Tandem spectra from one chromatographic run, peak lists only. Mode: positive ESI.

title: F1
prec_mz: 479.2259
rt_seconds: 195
ions:
  107.049: 100
  149.096: 49
  150.059: 51
  165.202: 62
  171.079: 87
  187.110: 62
  196.106: 63
  199.040: 52
  205.105: 56
  207.102: 48
  213.104: 56
  227.127: 53
  282.156: 55
  305.123: 69
  307.154: 48
  324.127: 52
  336.081: 59
  338.110: 49

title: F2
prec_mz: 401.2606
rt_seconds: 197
ions:
  87.044: 66
  101.064: 60
  133.087: 51
  177.119: 61
  197.117: 51
  199.116: 64
  237.136: 49
  251.122: 57
  259.059: 45
  268.082: 57
  333.209: 68
  368.131: 64
  383.160: 50
  383.265: 45
  384.230: 100
  384.742: 56
  385.167: 45
  399.196: 50

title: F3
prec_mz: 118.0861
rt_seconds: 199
ions:
  85.022: 10
  118.087: 100

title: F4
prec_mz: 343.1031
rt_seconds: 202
ions:
  107.048: 44
  110.105: 37
  133.063: 37
  163.076: 100
  164.080: 37
  181.053: 45
  193.117: 37
  229.166: 39
  245.153: 40
  281.230: 45
  289.207: 41
  295.129: 37
  307.143: 37
  308.218: 42
  323.193: 41
  324.109: 37
  326.223: 38
  341.258: 71

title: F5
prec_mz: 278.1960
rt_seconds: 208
ions:
  157.104: 63
  169.124: 58
  171.131: 33
  183.128: 56
  187.152: 62
  189.066: 39
  211.078: 36
  215.117: 50
  217.990: 37
  234.131: 34
  241.154: 41
  241.194: 39
  243.158: 100
  245.134: 34
  253.050: 36
  259.158: 54
  260.161: 38
  261.165: 37

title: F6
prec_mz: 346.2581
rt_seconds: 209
ions:
  95.045: 44
  111.044: 54
  115.075: 51
  136.070: 49
  143.109: 74
  148.088: 60
  192.077: 46
  193.095: 46
  209.116: 80
  212.133: 47
  239.066: 47
  275.195: 69
  311.186: 100
  311.214: 45
  311.228: 63
  320.721: 76
  327.147: 50
  329.219: 62

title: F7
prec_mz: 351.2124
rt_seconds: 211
ions:
  109.063: 13
  123.098: 12
  125.060: 15
  146.104: 12
  171.115: 15
  213.128: 16
  213.154: 18
  224.135: 18
  229.133: 18
  235.094: 21
  239.137: 23
  250.112: 13
  291.198: 13
  293.125: 16
  315.185: 12
  331.216: 15
  333.210: 13
  351.213: 100

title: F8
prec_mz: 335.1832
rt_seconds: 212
ions:
  150.059: 30
  154.059: 34
  167.076: 33
  169.122: 36
  181.049: 36
  193.051: 30
  211.098: 32
  219.145: 36
  235.151: 28
  239.091: 34
  263.068: 49
  263.110: 33
  263.171: 30
  299.176: 52
  317.944: 30
  319.300: 39
  333.263: 30
  335.181: 100

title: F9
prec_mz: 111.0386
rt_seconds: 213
ions:
  88.023: 100
  97.027: 73
  99.012: 59
  100.034: 69

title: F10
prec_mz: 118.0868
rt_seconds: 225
ions:
  117.963: 9
  118.089: 100

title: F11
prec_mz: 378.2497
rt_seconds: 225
ions:
  93.071: 49
  100.050: 44
  139.052: 52
  153.084: 57
  165.130: 48
  169.083: 49
  175.096: 54
  212.104: 58
  223.172: 44
  235.093: 53
  243.072: 50
  272.209: 48
  304.183: 43
  343.209: 100
  344.232: 52
  363.170: 48
  363.303: 100
  376.277: 62

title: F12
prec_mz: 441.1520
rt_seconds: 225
ions:
  155.106: 21
  167.067: 20
  183.039: 19
  185.075: 23
  187.076: 17
  209.188: 19
  210.065: 18
  213.116: 19
  281.107: 21
  282.071: 19
  283.154: 18
  293.203: 20
  325.234: 22
  389.226: 18
  399.193: 28
  405.269: 23
  427.119: 24
  441.147: 100

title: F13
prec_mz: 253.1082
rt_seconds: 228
ions:
  101.094: 15
  123.043: 24
  125.113: 25
  126.116: 12
  135.119: 14
  142.137: 14
  142.918: 12
  155.021: 13
  156.017: 14
  159.162: 15
  167.128: 15
  170.048: 68
  171.049: 14
  172.046: 44
  177.102: 36
  185.159: 13
  209.116: 13
  253.108: 100

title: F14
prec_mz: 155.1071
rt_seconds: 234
ions:
  85.028: 22
  91.055: 25
  93.071: 23
  95.086: 69
  99.042: 22
  109.101: 30
  113.060: 27
  115.038: 24
  117.937: 21
  117.961: 31
  119.084: 19
  131.971: 25
  137.095: 48
  137.115: 32
  155.108: 100

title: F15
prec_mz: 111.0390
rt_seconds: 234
ions:
  74.975: 88
  88.021: 100
  99.014: 90

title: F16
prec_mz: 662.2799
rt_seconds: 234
ions:
  133.116: 28
  137.060: 29
  153.094: 46
  165.123: 25
  191.066: 31
  193.120: 28
  207.061: 25
  209.080: 100
  211.092: 25
  233.076: 25
  235.089: 26
  263.099: 58
  293.169: 26
  311.083: 28
  351.223: 28
  417.156: 47
  457.143: 25
  535.106: 29

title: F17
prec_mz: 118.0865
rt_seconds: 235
ions:
  91.053: 19
  118.086: 100

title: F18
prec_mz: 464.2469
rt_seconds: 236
ions:
  125.098: 76
  167.072: 68
  183.082: 71
  241.108: 72
  245.153: 76
  249.141: 97
  259.075: 78
  265.112: 89
  333.212: 100
  338.129: 70
  401.130: 83
  408.196: 70
  414.121: 83
  427.264: 97
  429.210: 70
  435.035: 76
  461.207: 74
  462.151: 99

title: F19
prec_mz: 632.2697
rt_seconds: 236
ions:
  137.062: 34
  183.101: 31
  187.106: 27
  191.069: 49
  195.064: 27
  205.096: 31
  227.107: 31
  251.096: 31
  263.088: 29
  322.211: 43
  339.116: 29
  367.123: 36
  387.141: 35
  417.159: 100
  420.090: 28
  533.177: 35
  629.711: 27
  630.350: 27

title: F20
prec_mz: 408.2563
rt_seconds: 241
ions:
  151.110: 43
  157.087: 40
  189.105: 45
  202.129: 49
  217.146: 44
  219.089: 50
  239.201: 41
  249.081: 48
  273.194: 47
  293.210: 43
  313.215: 51
  330.258: 43
  341.038: 43
  344.291: 47
  345.095: 44
  357.175: 50
  357.213: 58
  373.220: 100

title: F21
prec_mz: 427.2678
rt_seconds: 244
ions:
  121.064: 40
  163.113: 51
  167.108: 52
  169.010: 46
  197.015: 37
  207.062: 40
  219.077: 60
  221.154: 42
  227.067: 43
  235.129: 39
  253.164: 42
  287.158: 42
  292.159: 51
  349.151: 40
  393.270: 38
  395.129: 46
  410.265: 38
  427.266: 100

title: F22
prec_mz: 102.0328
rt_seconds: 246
ions:
  79.015: 12
  84.957: 23
  88.020: 50
  97.028: 100

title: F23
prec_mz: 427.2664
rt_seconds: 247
ions:
  121.064: 39
  183.095: 43
  211.138: 36
  217.160: 36
  227.160: 43
  240.069: 40
  245.141: 36
  246.081: 36
  267.129: 41
  333.096: 37
  377.280: 37
  382.258: 42
  385.131: 39
  393.222: 38
  398.133: 39
  412.198: 37
  425.224: 85
  427.269: 100

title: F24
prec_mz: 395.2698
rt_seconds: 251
ions:
  94.946: 30
  118.087: 100
  119.091: 38
  127.109: 22
  176.158: 38
  209.119: 26
  211.139: 19
  227.160: 20
  260.084: 19
  265.054: 26
  278.214: 22
  279.187: 16
  304.984: 24
  312.188: 20
  313.183: 19
  329.211: 18
  337.168: 22
  395.276: 16

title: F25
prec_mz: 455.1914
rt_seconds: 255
ions:
  159.082: 47
  159.109: 49
  165.046: 55
  189.091: 58
  207.100: 52
  209.080: 50
  285.131: 50
  292.152: 47
  295.157: 45
  303.116: 45
  315.132: 42
  363.117: 47
  385.148: 46
  385.272: 42
  415.113: 47
  423.241: 100
  453.209: 75
  453.266: 42

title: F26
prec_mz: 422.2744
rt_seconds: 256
ions:
  125.099: 18
  143.105: 21
  153.099: 13
  171.099: 24
  189.111: 38
  217.145: 35
  227.125: 22
  245.137: 42
  245.184: 19
  246.137: 15
  265.142: 13
  269.173: 14
  281.053: 14
  385.105: 13
  387.236: 100
  388.245: 23
  389.198: 13
  393.226: 14

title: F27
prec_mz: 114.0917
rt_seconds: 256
ions:
  85.696: 3
  114.090: 100

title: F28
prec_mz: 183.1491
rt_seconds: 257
ions:
  87.046: 100
  97.965: 32
  100.079: 87
  125.107: 63
  137.092: 76
  141.969: 58
  156.140: 51
  163.093: 8
  177.981: 77

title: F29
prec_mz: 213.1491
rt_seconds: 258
ions:
  121.010: 4
  131.084: 35
  135.116: 38
  141.964: 35
  143.085: 17
  149.130: 41
  159.076: 17
  159.118: 35
  177.946: 30
  179.107: 43
  194.058: 25
  195.125: 100
  196.148: 25
  197.124: 22
  197.152: 30
  198.049: 29
  213.152: 52

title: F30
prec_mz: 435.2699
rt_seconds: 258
ions:
  155.105: 34
  167.070: 38
  193.087: 35
  205.082: 34
  209.127: 51
  235.184: 38
  281.150: 34
  291.188: 34
  349.110: 42
  353.193: 31
  355.157: 41
  376.150: 31
  386.960: 32
  391.230: 32
  401.237: 32
  409.197: 45
  433.212: 57
  435.273: 100

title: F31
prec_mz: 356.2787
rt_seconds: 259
ions:
  95.049: 19
  123.118: 16
  126.067: 17
  141.089: 16
  163.078: 19
  200.133: 16
  215.106: 19
  225.073: 21
  227.172: 19
  251.169: 18
  269.086: 23
  288.197: 19
  293.210: 21
  321.320: 17
  325.112: 23
  331.208: 24
  341.188: 17
  356.278: 100

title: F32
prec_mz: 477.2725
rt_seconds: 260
ions:
  118.088: 71
  123.078: 51
  163.075: 65
  171.105: 58
  195.136: 56
  197.116: 53
  202.084: 53
  205.116: 51
  221.130: 59
  245.113: 55
  245.141: 67
  261.105: 100
  284.155: 57
  301.177: 63
  398.121: 57
  422.255: 58
  456.247: 55
  468.080: 56

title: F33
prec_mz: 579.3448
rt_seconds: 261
ions:
  109.065: 31
  118.084: 32
  131.068: 37
  133.086: 30
  139.085: 35
  155.112: 31
  194.102: 34
  221.135: 34
  225.106: 32
  244.155: 34
  262.120: 35
  265.154: 30
  271.170: 36
  317.713: 31
  407.854: 48
  577.198: 32
  577.330: 100
  579.338: 87

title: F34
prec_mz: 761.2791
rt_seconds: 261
ions:
  153.052: 50
  165.095: 48
  181.046: 100
  187.150: 55
  215.129: 52
  219.082: 65
  237.048: 55
  243.066: 61
  263.154: 48
  285.117: 53
  340.142: 54
  358.134: 52
  385.123: 48
  413.292: 48
  495.086: 55
  498.990: 52
  509.112: 49
  737.806: 66

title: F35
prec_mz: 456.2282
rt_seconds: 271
ions:
  105.030: 61
  144.078: 65
  190.123: 71
  211.075: 74
  211.162: 74
  235.200: 85
  237.143: 54
  267.094: 70
  319.082: 65
  334.117: 57
  367.201: 67
  368.108: 55
  373.194: 61
  387.202: 66
  415.142: 67
  424.211: 61
  441.202: 64
  456.227: 100

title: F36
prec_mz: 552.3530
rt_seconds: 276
ions:
  85.062: 43
  146.097: 46
  173.063: 38
  190.115: 48
  193.131: 43
  197.132: 45
  233.787: 41
  245.122: 41
  264.129: 39
  290.208: 54
  300.147: 39
  316.697: 39
  333.183: 41
  335.182: 65
  531.498: 39
  549.364: 100
  550.383: 82
  552.346: 67

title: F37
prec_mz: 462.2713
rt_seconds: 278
ions:
  120.086: 51
  124.075: 44
  147.081: 53
  156.102: 45
  171.100: 44
  178.097: 56
  183.089: 46
  183.120: 47
  192.140: 48
  231.129: 48
  253.193: 50
  259.158: 88
  398.288: 57
  405.233: 59
  427.264: 48
  427.324: 55
  429.249: 100
  445.252: 48

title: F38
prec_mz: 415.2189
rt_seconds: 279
ions:
  99.042: 94
  99.080: 74
  113.064: 88
  159.120: 99
  209.121: 91
  237.051: 88
  279.193: 74
  312.224: 84
  317.221: 83
  320.871: 78
  339.714: 100
  361.229: 87
  379.298: 78
  381.217: 77
  381.271: 81
  405.113: 87
  413.199: 83
  413.225: 88

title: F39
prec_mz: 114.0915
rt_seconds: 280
ions:
  93.948: 33
  107.066: 3
  114.093: 100

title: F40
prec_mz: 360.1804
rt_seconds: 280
ions:
  105.036: 49
  107.084: 34
  108.087: 41
  139.005: 35
  160.101: 34
  163.076: 100
  163.106: 41
  164.082: 44
  169.121: 34
  173.097: 29
  217.078: 32
  256.228: 34
  261.197: 24
  267.155: 31
  291.198: 38
  309.206: 34
  323.122: 28
  343.211: 32

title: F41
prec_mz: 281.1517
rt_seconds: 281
ions:
  107.052: 22
  112.079: 29
  123.078: 24
  123.118: 28
  133.063: 52
  137.101: 23
  147.103: 32
  157.099: 24
  173.134: 31
  203.148: 23
  211.077: 52
  220.064: 26
  220.941: 23
  229.160: 20
  245.159: 29
  263.119: 32
  269.938: 28
  281.148: 100

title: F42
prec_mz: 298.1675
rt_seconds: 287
ions:
  97.068: 48
  109.108: 30
  133.061: 65
  147.117: 85
  155.147: 70
  165.064: 56
  173.150: 64
  183.173: 65
  214.145: 51
  236.901: 62
  239.235: 51
  240.238: 100
  261.188: 70
  279.233: 74
  283.030: 66

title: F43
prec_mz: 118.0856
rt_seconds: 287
ions:
  75.047: 30
  105.339: 10
  109.578: 22
  118.088: 100

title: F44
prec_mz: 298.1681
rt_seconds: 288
ions:
  87.046: 39
  99.080: 28
  101.104: 24
  117.064: 32
  155.145: 73
  157.104: 28
  165.092: 24
  166.131: 31
  170.074: 24
  184.103: 32
  194.127: 30
  195.045: 4
  240.230: 100
  241.232: 23
  254.970: 28
  266.243: 28
  283.174: 31

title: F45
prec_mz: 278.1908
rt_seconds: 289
ions:
  89.057: 100
  105.072: 61
  107.069: 64
  157.052: 61
  162.003: 47
  174.967: 78
  177.088: 85
  179.120: 95
  191.087: 54
  203.037: 47
  208.883: 8
  233.125: 82
  249.216: 47
  261.191: 72
  263.084: 60
  263.142: 65

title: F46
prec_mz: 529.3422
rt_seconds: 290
ions:
  101.064: 46
  109.065: 46
  177.104: 63
  217.116: 43
  232.152: 55
  275.093: 46
  297.144: 53
  348.969: 47
  356.162: 44
  361.222: 42
  367.239: 47
  370.178: 42
  415.141: 44
  446.310: 43
  455.258: 50
  495.333: 55
  527.317: 50
  529.349: 100

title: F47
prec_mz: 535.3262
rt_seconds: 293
ions:
  102.070: 88
  104.109: 84
  140.071: 77
  147.079: 73
  173.095: 81
  184.124: 77
  191.106: 80
  193.076: 82
  208.131: 88
  213.012: 100
  227.160: 78
  297.151: 86
  309.167: 84
  312.220: 84
  313.155: 88
  321.127: 78
  469.234: 84
  519.336: 78

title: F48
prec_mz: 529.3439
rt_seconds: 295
ions:
  125.099: 60
  177.106: 56
  184.073: 51
  195.106: 51
  211.176: 52
  215.062: 55
  224.141: 70
  287.162: 53
  357.254: 52
  361.177: 64
  363.182: 52
  384.918: 52
  387.782: 54
  393.250: 59
  402.489: 59
  464.882: 56
  527.336: 52
  529.340: 100

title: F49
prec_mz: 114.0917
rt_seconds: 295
ions:
  113.026: 10
  114.092: 100
  114.228: 6

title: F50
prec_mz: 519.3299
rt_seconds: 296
ions:
  123.116: 34
  125.093: 38
  140.071: 32
  229.172: 30
  301.188: 35
  307.155: 28
  331.205: 36
  333.259: 35
  419.268: 42
  465.302: 29
  483.290: 31
  484.335: 29
  485.271: 28
  498.427: 32
  498.502: 56
  507.486: 29
  517.280: 31
  519.327: 100

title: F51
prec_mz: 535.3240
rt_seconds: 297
ions:
  77.100: 49
  104.106: 44
  144.073: 43
  159.117: 48
  173.113: 40
  184.078: 40
  208.093: 42
  245.932: 51
  257.152: 41
  349.125: 49
  373.125: 44
  387.237: 48
  479.055: 42
  496.277: 52
  515.276: 51
  518.327: 44
  533.302: 100
  535.320: 53

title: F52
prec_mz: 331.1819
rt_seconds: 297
ions:
  98.118: 34
  113.098: 26
  118.000: 38
  123.116: 25
  140.147: 33
  149.031: 27
  149.058: 100
  151.145: 39
  159.079: 27
  190.112: 29
  195.147: 25
  199.136: 42
  206.194: 27
  213.084: 36
  261.223: 34
  272.869: 25
  279.230: 29
  315.160: 29

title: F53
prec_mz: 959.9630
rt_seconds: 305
ions:
  225.154: 41
  247.071: 42
  341.126: 37
  378.849: 40
  440.258: 35
  488.276: 37
  557.032: 53
  561.352: 40
  571.291: 39
  621.275: 47
  632.378: 46
  703.421: 35
  730.970: 47
  773.256: 42
  777.380: 43
  845.320: 35
  911.119: 34
  959.950: 100

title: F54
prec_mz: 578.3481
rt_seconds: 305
ions:
  125.093: 51
  147.120: 50
  157.089: 56
  159.119: 52
  171.102: 56
  221.118: 51
  222.148: 61
  245.130: 50
  272.252: 53
  281.177: 81
  341.210: 52
  355.222: 65
  391.230: 57
  442.237: 50
  525.305: 100
  543.303: 55
  545.499: 57
  575.266: 53

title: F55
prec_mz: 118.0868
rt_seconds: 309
ions:
  117.110: 4
  117.950: 8
  118.087: 100
  118.136: 13

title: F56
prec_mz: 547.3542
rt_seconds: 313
ions:
  129.091: 49
  151.101: 54
  175.070: 46
  183.104: 59
  184.076: 76
  215.126: 51
  265.135: 47
  277.141: 46
  285.147: 50
  328.220: 45
  338.243: 60
  342.166: 65
  363.208: 50
  370.760: 51
  393.743: 49
  397.277: 49
  511.291: 70
  547.354: 100

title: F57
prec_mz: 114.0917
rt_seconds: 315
ions:
  87.094: 17
  114.092: 100

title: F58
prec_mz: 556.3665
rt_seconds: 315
ions:
  93.067: 44
  107.083: 36
  123.078: 39
  153.086: 38
  158.073: 44
  211.139: 37
  270.176: 100
  281.183: 38
  288.200: 41
  290.176: 44
  308.990: 44
  323.236: 48
  351.219: 42
  386.186: 40
  387.261: 41
  539.004: 39
  541.361: 40
  553.332: 38

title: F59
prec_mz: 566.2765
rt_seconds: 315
ions:
  142.944: 26
  155.068: 24
  155.105: 22
  159.109: 23
  173.092: 23
  190.096: 24
  190.147: 22
  208.108: 24
  225.127: 23
  243.116: 28
  257.076: 25
  275.146: 22
  297.112: 100
  298.122: 23
  299.108: 22
  315.125: 22
  563.343: 27
  564.353: 27

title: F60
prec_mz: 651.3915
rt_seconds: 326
ions:
  100.038: 8
  144.035: 9
  181.124: 8
  183.173: 14
  184.177: 11
  225.139: 8
  227.126: 11
  239.121: 7
  265.155: 7
  289.183: 7
  308.965: 8
  326.198: 100
  327.202: 36
  327.244: 7
  328.197: 18
  369.230: 8
  426.269: 8
  499.319: 11

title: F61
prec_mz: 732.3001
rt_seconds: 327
ions:
  118.086: 32
  137.056: 39
  175.074: 35
  177.051: 100
  187.071: 34
  195.100: 37
  201.079: 34
  212.177: 34
  227.136: 37
  327.126: 36
  354.146: 45
  398.177: 44
  470.307: 33
  499.328: 32
  524.377: 32
  533.292: 42
  699.451: 37
  730.410: 74

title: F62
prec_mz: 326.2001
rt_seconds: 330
ions:
  95.085: 53
  109.102: 25
  144.032: 73
  165.169: 29
  167.126: 24
  175.115: 30
  183.175: 100
  185.186: 27
  201.185: 42
  219.195: 50
  227.163: 26
  253.224: 28
  268.258: 58
  275.199: 29
  291.212: 23
  307.144: 28
  308.297: 24
  326.202: 71

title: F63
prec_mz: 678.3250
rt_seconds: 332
ions:
  121.099: 15
  148.985: 13
  157.099: 11
  181.092: 13
  184.068: 12
  331.230: 11
  333.153: 17
  353.137: 100
  354.135: 15
  355.129: 13
  366.133: 12
  369.108: 12
  369.268: 14
  372.135: 11
  420.252: 12
  422.284: 11
  427.792: 12
  662.338: 11

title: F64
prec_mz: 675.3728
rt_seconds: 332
ions:
  148.986: 53
  325.201: 9
  331.155: 100
  331.234: 10
  332.153: 15
  333.160: 14
  333.193: 11
  337.100: 11
  347.124: 8
  353.137: 40
  478.290: 9
  485.328: 9
  490.184: 9
  639.317: 9
  640.318: 11
  640.420: 8
  655.294: 9
  656.274: 11

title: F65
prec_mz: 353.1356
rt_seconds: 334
ions:
  175.167: 54
  183.173: 75
  189.165: 60
  209.118: 54
  229.145: 54
  263.200: 64
  275.116: 79
  290.134: 78
  291.181: 100
  293.210: 68
  309.234: 62
  325.180: 57
  335.116: 88
  335.174: 57
  335.222: 61
  336.387: 93
  338.103: 60
  353.140: 61

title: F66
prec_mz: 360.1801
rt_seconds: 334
ions:
  99.046: 56
  105.030: 51
  119.084: 43
  129.057: 53
  136.918: 50
  154.932: 46
  163.078: 87
  190.956: 50
  215.123: 46
  235.206: 39
  323.126: 53
  325.108: 41
  327.212: 100
  327.251: 42
  341.127: 75
  342.132: 48
  343.137: 39
  343.247: 50

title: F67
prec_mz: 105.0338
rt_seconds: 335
ions:
  100.408: 8
  105.034: 100

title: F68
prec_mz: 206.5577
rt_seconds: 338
ions:
  105.032: 23
  134.980: 40
  182.123: 54
  197.010: 44
  204.054: 100

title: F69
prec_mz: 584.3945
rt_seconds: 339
ions:
  131.089: 34
  184.138: 27
  199.111: 24
  239.207: 25
  267.156: 25
  269.213: 28
  284.193: 100
  285.194: 30
  301.284: 34
  319.825: 24
  337.194: 28
  359.135: 21
  391.210: 25
  393.234: 22
  393.806: 23
  397.261: 35
  533.342: 21
  551.393: 20

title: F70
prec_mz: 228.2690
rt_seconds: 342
ions:
  106.966: 17
  111.113: 16
  114.092: 17
  123.120: 12
  127.111: 17
  149.062: 13
  150.171: 16
  158.961: 11
  169.919: 14
  171.128: 15
  193.167: 16
  209.158: 32
  228.268: 100

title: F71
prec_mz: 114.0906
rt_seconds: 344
ions:
  99.523: 16
  114.091: 100

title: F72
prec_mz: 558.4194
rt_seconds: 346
ions:
  87.082: 62
  114.141: 56
  134.085: 49
  134.111: 36
  137.062: 38
  186.919: 50
  207.137: 46
  209.110: 37
  244.168: 46
  258.276: 38
  291.222: 51
  301.198: 38
  337.125: 41
  343.215: 40
  377.288: 42
  480.192: 42
  507.356: 38
  558.420: 100

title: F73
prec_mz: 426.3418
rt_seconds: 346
ions:
  82.037: 38
  85.069: 45
  88.943: 37
  95.084: 36
  101.060: 38
  195.109: 34
  205.125: 37
  237.109: 41
  244.161: 39
  288.937: 50
  311.122: 37
  321.300: 100
  322.307: 36
  340.110: 38
  361.236: 41
  409.312: 72
  410.320: 41
  424.357: 36

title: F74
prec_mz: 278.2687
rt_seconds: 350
ions:
  107.069: 86
  137.141: 95
  149.025: 81
  167.039: 70
  172.092: 38
  176.153: 87
  191.089: 73
  224.081: 81
  233.129: 100

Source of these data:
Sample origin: Homo sapiens
MS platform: maXis
Treatment: personal products resumed
Time: week 9
Method: C18 positive ESI, maXis Q-TOF
Clinical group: healthy
Material: skin swab, Arm
Study: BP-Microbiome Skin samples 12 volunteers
